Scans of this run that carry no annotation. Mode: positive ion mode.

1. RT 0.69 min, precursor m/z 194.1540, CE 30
            n   mass/charge Intensity [%]
            1       98.0599             2
            2      135.0440             8
            3      194.1539           100

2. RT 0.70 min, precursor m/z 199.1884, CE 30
            n   mass/charge Intensity [%]
            1       74.0967             2
            2       84.0889             1
            3      100.0755             1
            4      199.1886           100

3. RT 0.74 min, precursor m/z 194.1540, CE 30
            n   mass/charge Intensity [%]
            1       98.0598             1
            2      135.0440             7
            3      194.1538           100

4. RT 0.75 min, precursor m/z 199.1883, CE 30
            n   mass/charge Intensity [%]
            1       74.0965             2
            2       80.9478             1
            3      199.1886           100

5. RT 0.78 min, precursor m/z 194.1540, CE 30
            n   mass/charge Intensity [%]
            1       98.0600             1
            2      135.0440             6
            3      194.1538           100

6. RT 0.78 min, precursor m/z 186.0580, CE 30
            n   mass/charge Intensity [%]
            1       93.0572             1
            2      106.0651             6
            3      168.0475             2
            4      186.0580           100

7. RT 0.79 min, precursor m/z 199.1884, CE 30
            n   mass/charge Intensity [%]
            1       74.0964             2
            2       80.9477             1
            3      100.0757             1
            4      199.1886           100

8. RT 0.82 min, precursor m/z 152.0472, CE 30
            n   mass/charge Intensity [%]
            1       96.9533             1
            2      110.0701             1
            3      128.8904             1
            4      152.0472           100

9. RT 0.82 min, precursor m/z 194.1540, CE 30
            n   mass/charge Intensity [%]
            1       98.0601             1
            2      135.0439             6
            3      194.1538           100

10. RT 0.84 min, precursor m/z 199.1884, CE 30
            n   mass/charge Intensity [%]
            1       74.0965             2
            2       80.9478             1
            3      100.0756             1
            4      199.1886           100

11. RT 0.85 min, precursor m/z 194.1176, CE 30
            n   mass/charge Intensity [%]
            1       98.0601             9
            2      135.0440            41
            3      194.1198           100

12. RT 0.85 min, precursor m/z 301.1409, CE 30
            n   mass/charge Intensity [%]
            1      217.7192             3
            2      301.1420           100

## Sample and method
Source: Homo sapiens
Mass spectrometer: Thermo Q Exactive HF hybrid Orbitrap
Method: reversed phase C18, positive mode
Time: 6 days
Material: iPSC-derived cardiomyocytes
Treatment: fatty acid supplementation
Genotype: HADHA mutant
Mass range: lowmz
Data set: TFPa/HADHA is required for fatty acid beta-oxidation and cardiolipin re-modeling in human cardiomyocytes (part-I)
